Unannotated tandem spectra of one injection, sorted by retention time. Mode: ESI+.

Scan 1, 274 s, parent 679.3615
(59.0638 10)
(417.1636 2)
(451.3766 4)
(467.2435 4)
(605.3168 22)
(626.4135 10)
(643.2935 23)
(643.4427 4)
(661.2983 1)
(679.3648 100)

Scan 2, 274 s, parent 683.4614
(59.0639 4)
(605.3160 14)
(626.4169 5)
(643.2917 12)
(643.4412 3)
(679.3641 100)
(683.4666 33)

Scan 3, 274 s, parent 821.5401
(350.1726 4)
(605.3202 13)
(626.4085 5)
(643.2918 14)
(679.3638 100)
(683.4647 56)
(786.4935 7)

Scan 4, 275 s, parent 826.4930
(219.1752 4)
(350.1734 8)
(568.3361 6)
(605.3163 12)
(643.2952 12)
(679.3628 100)
(683.4613 46)
(786.4999 14)
(821.5138 25)
(826.5026 21)

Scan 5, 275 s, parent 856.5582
(350.1736 7)
(605.3100 9)
(643.2924 13)
(671.5103 8)
(679.3623 100)
(683.4659 55)
(786.5057 10)
(821.5304 34)
(826.5050 52)
(856.5540 58)

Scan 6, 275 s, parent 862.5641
(605.3324 15)
(643.2914 13)
(671.5012 12)
(679.3666 83)
(683.4659 40)
(786.5115 14)
(821.4971 20)
(826.5029 54)
(856.5592 100)
(862.5700 32)

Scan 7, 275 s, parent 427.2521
(59.0646 20)
(88.1155 18)
(163.0738 35)
(198.9955 17)
(214.9856 26)
(223.0561 16)
(229.0016 28)
(361.1003 60)
(361.3181 29)
(427.2564 100)

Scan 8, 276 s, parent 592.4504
(223.0513 3)
(229.0051 4)
(417.1606 89)
(427.2508 32)
(445.4026 3)
(462.2850 3)
(531.3722 22)
(592.4501 100)

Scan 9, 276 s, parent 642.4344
(223.0526 30)
(271.2076 11)
(279.1151 22)
(397.0583 11)
(433.1536 12)
(453.1223 36)
(509.1868 78)
(565.2476 27)
(621.3117 100)
(625.3161 13)

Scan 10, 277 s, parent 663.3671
(223.0523 12)
(279.1163 11)
(397.0638 8)
(453.1237 28)
(509.1850 71)
(565.2495 20)
(621.3082 100)
(625.3296 30)
(625.4114 18)
(642.4399 7)

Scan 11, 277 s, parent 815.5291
(219.1760 12)
(279.1123 9)
(453.1216 23)
(509.1863 63)
(565.2456 19)
(621.3146 100)
(625.3259 31)
(625.4118 23)
(663.3593 8)
(815.5405 20)

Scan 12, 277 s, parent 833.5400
(219.1758 22)
(453.1273 25)
(509.1850 46)
(565.2482 19)
(621.3126 100)
(625.3289 32)
(625.4149 17)
(642.4308 7)
(815.5424 27)
(833.5276 27)

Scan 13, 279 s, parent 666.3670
(453.1242 11)
(509.1848 42)
(565.2460 46)
(621.3032 34)
(659.2637 100)
(666.3682 67)

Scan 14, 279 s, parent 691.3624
(71.0631 12)
(279.1165 4)
(453.1239 9)
(509.1889 37)
(565.2474 38)
(621.3084 55)
(659.2654 88)
(666.3638 100)
(691.3618 20)

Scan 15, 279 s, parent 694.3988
(74.0989 19)
(453.1242 5)
(509.1875 17)
(565.2469 20)
(579.5323 36)
(621.3122 30)
(659.2648 43)
(666.3700 47)
(691.3635 15)
(694.3988 100)

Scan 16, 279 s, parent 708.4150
(88.1146 15)
(509.1892 1)
(565.2472 1)
(579.5377 5)
(621.3138 3)
(659.2660 3)
(666.3746 3)
(694.4016 10)
(706.1566 1)
(708.4144 100)

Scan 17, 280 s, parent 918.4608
(503.1877 27)
(509.1871 8)
(565.2496 6)
(621.3110 100)
(622.3122 9)
(623.3176 10)
(708.4120 40)
(722.4266 95)
(831.4324 11)
(918.4646 56)

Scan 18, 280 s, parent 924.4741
(503.1839 57)
(621.3076 53)
(622.3136 16)
(623.3144 19)
(708.4143 17)
(722.4246 51)
(831.4305 21)
(837.4433 17)
(918.4606 100)
(924.4700 72)

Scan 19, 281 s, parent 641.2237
(279.1161 6)
(453.1247 15)
(509.1867 30)
(511.1929 9)
(512.1954 13)
(565.2498 7)
(568.2581 14)
(621.3132 17)
(623.3170 6)
(624.3198 100)

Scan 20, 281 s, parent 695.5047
(223.0529 9)
(453.1247 13)
(454.1279 19)
(509.1866 30)
(510.1900 65)
(565.2455 10)
(566.2518 35)
(621.3033 13)
(622.3155 92)
(695.5046 100)

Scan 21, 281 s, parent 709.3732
(88.1139 76)
(89.1168 16)
(509.1873 10)
(510.1896 21)
(566.2503 13)
(580.5386 8)
(621.3114 15)
(622.3149 37)
(695.3972 14)
(695.5049 100)

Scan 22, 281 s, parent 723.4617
(102.1289 12)
(510.1858 5)
(566.2513 4)
(621.3114 15)
(622.3150 63)
(695.5024 6)
(709.4183 100)

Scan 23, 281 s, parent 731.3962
(111.0909 3)
(509.1844 5)
(510.1873 8)
(566.2529 6)
(621.3112 21)
(622.3141 100)
(695.5045 3)
(709.4166 66)
(723.4266 80)

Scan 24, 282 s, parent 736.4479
(116.1444 26)
(510.1883 6)
(566.2569 3)
(621.3165 16)
(622.3126 95)
(709.4148 67)
(723.4230 100)
(731.3920 8)
(731.5738 4)
(736.4433 24)

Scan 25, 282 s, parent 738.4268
(118.1244 25)
(509.1788 7)
(510.1890 7)
(621.3120 20)
(622.3128 100)
(695.5049 8)
(709.4173 66)
(723.4259 94)
(736.4378 30)
(736.5737 7)

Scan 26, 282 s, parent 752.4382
(132.1390 100)
(621.3093 10)
(622.3162 31)
(709.4146 20)
(723.4224 30)
(736.4465 7)
(738.3882 10)
(749.3812 5)
(749.4163 6)
(752.4409 35)

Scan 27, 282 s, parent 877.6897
(361.2745 25)
(385.2757 21)
(622.3163 67)
(651.5325 75)
(709.4141 47)
(723.4276 66)
(738.4199 38)
(749.4072 25)
(752.4422 100)
(836.5487 83)

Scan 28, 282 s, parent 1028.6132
(565.2423 6)
(621.3094 100)
(622.3126 8)
(638.3361 46)
(651.5320 10)
(709.4131 6)
(723.4338 5)
(752.4390 13)
(836.5414 9)
(1028.6118 12)

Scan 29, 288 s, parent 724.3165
(102.1291 4)
(223.0533 8)
(279.1151 8)
(453.1243 12)
(509.1870 25)
(565.2478 10)
(621.3083 45)
(623.3175 6)
(683.2302 29)
(724.3237 100)

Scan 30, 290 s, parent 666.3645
(441.2954 100)
(509.1854 3)
(621.3120 31)
(649.3290 4)
(666.3658 80)

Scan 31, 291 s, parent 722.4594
(102.1283 40)
(184.0740 10)
(441.2980 25)
(509.1822 6)
(565.2498 5)
(621.3097 63)
(649.3317 5)
(666.3617 100)
(666.4883 5)
(666.5461 3)

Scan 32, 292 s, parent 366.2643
(88.1133 100)
(301.1418 43)
(339.3334 13)
(366.2632 10)

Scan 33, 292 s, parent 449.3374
(59.0635 99)
(149.0235 47)
(275.1673 8)
(293.1721 4)
(301.1400 17)
(366.2757 4)
(413.2672 100)
(419.3191 35)
(449.3379 36)

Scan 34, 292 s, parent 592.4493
(174.1491 3)
(325.3115 16)
(413.2651 6)
(419.3167 2)
(449.3399 5)
(458.4216 65)
(592.4506 100)

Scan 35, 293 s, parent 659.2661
(377.0912 3)
(453.1236 7)
(509.1865 26)
(535.2394 4)
(565.2484 27)
(621.3108 100)
(638.3397 5)
(659.2667 19)

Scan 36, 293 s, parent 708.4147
(88.1137 23)
(509.1847 7)
(535.2364 1)
(565.2430 11)
(621.3102 37)
(638.3398 2)
(659.2651 16)
(708.4138 100)

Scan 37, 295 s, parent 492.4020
(59.0629 12)
(102.1285 100)
(155.0702 49)
(309.2297 16)
(363.1747 31)
(397.2844 13)
(397.3278 56)
(419.2435 15)
(475.3001 47)
(492.4027 70)

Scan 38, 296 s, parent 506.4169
(88.1137 57)
(251.0475 13)
(307.1111 20)
(363.1704 53)
(397.3254 13)
(419.2316 15)
(475.3020 52)
(492.3316 21)
(492.4012 100)
(506.4217 42)

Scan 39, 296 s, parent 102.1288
(58.0695 3)
(60.0475 95)
(60.0838 44)
(102.1291 100)

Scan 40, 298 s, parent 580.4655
(59.0639 15)
(133.0659 12)
(149.0238 24)
(279.1636 8)
(301.1417 26)
(302.1445 20)
(391.2838 43)
(413.3065 24)
(433.3307 27)
(478.3843 100)

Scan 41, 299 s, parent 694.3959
(301.1408 12)
(413.2668 38)
(478.3899 3)
(579.5347 19)
(679.3644 100)
(691.4114 10)
(694.4001 12)

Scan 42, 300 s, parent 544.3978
(284.2959 7)
(354.3739 100)
(441.2974 79)
(441.3821 4)
(441.4770 5)
(544.3959 93)

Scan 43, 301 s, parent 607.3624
(59.0630 13)
(354.3730 42)
(441.2962 30)
(441.3358 4)
(544.3964 100)
(544.4789 3)

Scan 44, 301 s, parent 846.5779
(354.3740 23)
(413.2645 9)
(414.2690 9)
(441.2975 19)
(455.3052 7)
(456.3250 10)
(544.3962 68)
(607.4014 100)
(759.4421 5)
(846.5754 93)

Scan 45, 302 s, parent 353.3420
(69.0721 25)
(74.0991 22)
(132.1389 29)
(289.1540 14)
(289.1977 25)
(307.2153 14)
(324.2283 15)
(324.2473 14)
(324.3269 100)
(324.3655 9)

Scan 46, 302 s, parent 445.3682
(59.0621 18)
(284.3011 17)
(353.3528 23)
(353.3705 33)
(366.2028 18)
(366.2630 100)
(366.3716 40)
(396.2756 30)
(396.3941 20)
(445.3695 33)

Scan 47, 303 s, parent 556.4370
(174.1494 6)
(325.3102 15)
(366.2662 4)
(371.2303 3)
(455.3127 18)
(458.4164 100)
(520.4379 6)
(556.4393 7)

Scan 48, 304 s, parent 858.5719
(59.0637 6)
(184.0737 3)
(458.4188 3)
(623.5002 11)
(651.5379 4)
(673.5187 25)
(675.5402 25)
(808.5123 9)
(836.5552 5)
(858.5651 100)

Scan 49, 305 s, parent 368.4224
(88.1138 4)
(301.1422 79)
(337.2116 9)
(340.3581 100)
(351.2313 5)
(368.4248 30)

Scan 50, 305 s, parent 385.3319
(59.0648 6)
(279.1104 5)
(301.1388 76)
(337.2195 8)
(340.3583 100)
(351.2395 5)
(368.2495 4)
(368.2787 8)
(368.3611 6)
(368.4261 61)

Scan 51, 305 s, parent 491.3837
(59.0632 14)
(301.1430 17)
(340.3565 17)
(368.4241 10)
(413.2665 100)

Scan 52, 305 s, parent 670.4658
(119.0860 13)
(301.1413 100)
(340.3576 14)
(413.2656 93)
(491.3890 13)
(519.3700 8)
(579.2952 12)
(579.4360 8)
(653.4630 22)
(670.4711 16)

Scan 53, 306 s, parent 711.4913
(59.0640 15)
(301.1422 92)
(385.2990 18)
(413.2672 100)
(501.3680 13)
(519.3712 26)
(579.2859 12)
(579.5303 11)
(653.4559 54)
(670.4715 24)

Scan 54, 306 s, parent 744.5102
(301.1411 37)
(340.3548 5)
(385.3068 6)
(413.2657 40)
(491.3917 6)
(519.3706 14)
(653.4575 18)
(670.4666 10)
(711.3950 6)
(711.5083 100)

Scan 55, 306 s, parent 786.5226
(184.0756 8)
(301.1430 37)
(413.2676 42)
(519.3657 8)
(653.4357 14)
(653.4693 15)
(670.5253 12)
(688.4282 10)
(711.5118 100)
(744.5139 45)

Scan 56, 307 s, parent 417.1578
(149.0240 100)
(150.0275 31)
(151.0285 42)
(205.0867 4)
(206.0916 4)
(207.0937 5)
(281.1680 7)
(417.1637 13)

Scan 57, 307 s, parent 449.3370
(59.0632 100)
(149.0236 18)
(417.1629 4)
(433.3326 16)
(449.3408 28)

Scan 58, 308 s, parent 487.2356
(149.0245 27)
(151.0302 4)
(275.1691 5)
(281.1600 7)
(417.1682 35)
(417.2755 7)
(433.1508 4)
(433.3327 43)
(449.3374 100)
(487.2355 15)

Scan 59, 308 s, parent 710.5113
(417.1537 3)
(449.3372 7)
(510.1873 4)
(592.4502 100)
(605.3132 3)
(622.3163 21)
(663.3505 5)
(663.4287 3)
(663.4711 9)
(710.5079 17)

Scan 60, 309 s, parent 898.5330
(184.0733 15)
(592.4540 4)
(599.4997 6)
(802.5330 4)
(876.5539 100)
(898.5345 24)

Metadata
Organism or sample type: Mus musculus
Material: retinal tissue
Method: QTOF positive mode
Time: 1 year old
Sex: male
Study: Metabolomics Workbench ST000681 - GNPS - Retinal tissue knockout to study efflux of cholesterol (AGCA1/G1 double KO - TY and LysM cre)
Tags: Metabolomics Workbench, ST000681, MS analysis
